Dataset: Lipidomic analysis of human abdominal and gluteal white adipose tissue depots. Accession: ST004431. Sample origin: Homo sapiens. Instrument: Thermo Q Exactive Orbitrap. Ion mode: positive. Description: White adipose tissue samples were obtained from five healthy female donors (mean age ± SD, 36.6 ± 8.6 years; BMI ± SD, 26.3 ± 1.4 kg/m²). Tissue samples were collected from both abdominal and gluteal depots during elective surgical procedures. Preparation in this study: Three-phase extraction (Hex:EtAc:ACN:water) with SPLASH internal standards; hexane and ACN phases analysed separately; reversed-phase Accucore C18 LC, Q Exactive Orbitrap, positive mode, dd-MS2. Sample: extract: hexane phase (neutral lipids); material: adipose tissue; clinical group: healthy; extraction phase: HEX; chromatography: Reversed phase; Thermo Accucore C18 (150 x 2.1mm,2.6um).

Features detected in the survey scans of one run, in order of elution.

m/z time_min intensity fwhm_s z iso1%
808.7773 23.17 3.1e6 13 1 38
944.8645 23.21 1.3e7 37 1 66
866.8187 23.26 6.0e7 16 1 60
563.5410 23.26 2.1e6 24 1 38
958.8811 23.30 2.0e8 18 1 68
836.8086 23.30 3.0e7 16 1 58
963.8359 23.30 1.4e7 16 1 63
871.7739 23.30 4.8e6 16 1 81
841.7638 23.30 3.4e6 16 1 59
984.8964 23.34 3.8e7 16 1 72
989.8517 23.34 2.9e6 16 1 79
1010.9123 23.34 2.4e6 24 1 69
892.8344 23.39 2.2e8 13 1 61
897.7893 23.39 1.9e7 13 1 62
864.8025 23.39 1.8e7 13 1 59
914.8559 23.39 2.5e6 16 1 56
913.7639 23.39 2.0e6 13 1 54
810.7918 23.52 6.3e6 13 1 59
932.7898 23.56 3.7e6 18 1 70
932.8663 23.61 6.7e8 18 1 65
937.8201 23.61 4.9e7 18 1 63
953.7942 23.61 5.2e6 21 1 62
1005.8091 23.61 3.4e6 18 1 63
867.8222 23.65 2.3e7 13 - -
932.9441 23.65 3.4e6 16 1 60
633.5832 23.65 2.0e6 21 1 43
932.9926 23.65 1.9e6 16 1 61
888.8404 23.69 1.0e7 13 1 58
972.8958 23.69 1.0e7 16 1 68
916.8716 23.69 4.0e6 13 1 63
942.8860 23.74 2.3e6 16 1 57
907.9282 23.83 2.1e6 19 - -
906.8510 23.87 1.1e9 16 1 62
911.8040 23.87 5.9e7 21 1 62
605.5515 23.87 6.9e6 16 1 47
979.7917 23.87 5.5e6 16 1 67
927.7777 23.87 5.5e6 21 1 62
607.5670 23.87 2.6e6 16 1 36
907.7320 23.87 2.1e6 11 - -
862.8242 23.96 6.9e6 13 1 63
890.8554 24.05 1.4e7 13 1 64
951.8355 24.05 3.6e6 16 1 63
895.8102 24.05 2.3e6 13 1 62
946.8802 24.09 3.0e7 18 1 69
880.8350 24.14 3.0e8 13 1 61
885.7891 24.14 3.3e7 13 1 60
918.8476 24.14 5.4e6 19 1 65
901.7628 24.14 3.3e6 16 1 60
579.5358 24.14 2.9e6 13 1 39
986.9122 24.18 8.0e7 16 1 70
1012.9270 24.18 9.1e6 19 1 65
991.8668 24.18 8.8e6 21 1 70
894.8488 24.27 1.8e7 16 1 63
864.8397 24.27 1.6e7 13 1 61
899.8033 24.27 2.9e6 19 - -
920.8645 24.31 4.7e7 16 1 64
869.7946 24.31 3.9e6 16 1 61
942.8855 24.31 2.7e6 19 1 74
925.8197 24.36 8.7e6 13 1 69
892.8322 24.40 7.0e6 13 1 61
960.8961 24.49 1.6e8 19 1 68
965.8503 24.49 2.9e7 21 1 70
981.8238 24.49 3.8e6 21 1 69
838.8229 24.54 4.0e6 13 1 60
944.9016 24.58 6.4e6 16 1 63
1000.9259 24.58 5.1e6 19 1 71
916.8705 24.63 2.5e6 22 1 64
934.8814 24.76 1.6e8 16 1 66
939.8355 24.76 3.1e7 19 1 65
955.8089 24.76 3.9e6 19 1 66
974.9120 24.94 1.8e7 16 1 69
918.8864 24.94 5.1e6 24 1 68
979.8673 24.94 4.9e6 14 1 65
923.8416 24.94 2.4e6 14 1 61
1014.9436 24.98 1.4e7 16 1 72
1019.8987 24.98 4.0e6 16 1 70
908.8659 25.12 5.2e7 16 1 65
913.8209 25.12 1.5e7 16 1 65
948.8966 25.16 1.2e7 13 1 64
953.8518 25.16 3.3e6 19 1 73
892.8710 25.16 3.2e6 13 1 63
922.8808 25.16 2.2e6 40 1 62
988.9282 25.39 5.9e7 16 1 70
993.8830 25.39 1.7e7 16 1 69
1009.8567 25.39 2.4e6 16 1 65
972.9339 25.43 2.7e6 16 1 69
962.9130 25.61 4.3e7 16 1 69
967.8679 25.61 1.4e7 16 1 69
1002.9449 25.79 5.6e6 16 1 73
1007.9002 25.79 2.2e6 16 1 70
946.9186 25.84 2.8e6 25 1 67
874.7870 25.98 1.9e7 11 1 58
848.7714 25.98 1.4e7 11 1 57
900.8020 25.98 8.2e6 11 1 60
846.7560 25.98 7.2e6 11 1 57
872.7716 25.98 6.1e6 11 1 57
822.7555 25.98 5.5e6 11 1 51
820.7403 25.98 5.2e6 11 1 57
881.7583 25.98 4.2e6 258 1 60
879.7434 25.98 3.2e6 170 - -
898.7868 25.98 2.9e6 11 1 56
853.7276 25.98 2.4e6 141 1 52
794.7243 25.98 1.9e6 11 1 56
936.8972 26.02 4.9e6 22 1 66
976.9283 26.02 4.3e6 17 1 65
941.8530 26.02 2.0e6 22 1 64
1016.9606 26.16 1.1e7 14 1 71
1021.9157 26.16 4.3e6 14 1 72
990.9449 26.43 1.1e7 16 1 70
995.9000 26.43 4.4e6 16 1 71
1044.9918 26.84 2.4e6 13 1 73
391.2851 27.07 8.8e6 519 - -
1018.9761 27.07 3.2e6 14 1 76
392.2885 27.47 2.4e6 519 - -
413.2673 32.08 8.4e6 450 - -
414.2707 32.26 2.2e6 450 - -
301.1417 32.57 2.2e6 439 1 19
430.9148 32.66 2.1e7 13 1 7
362.9270 32.66 1.5e7 13 1 6
498.9024 32.66 1.5e7 13 1 8
566.8900 32.66 1.1e7 13 1 9
634.8774 32.66 9.3e6 11 1 11
702.8650 32.66 7.9e6 11 1 12
770.8524 32.66 6.7e6 11 1 12
838.8400 32.66 5.1e6 11 1 15
906.8270 32.66 3.7e6 11 1 14
974.8153 32.66 2.9e6 11 - -
294.9396 32.66 2.7e6 13 - -
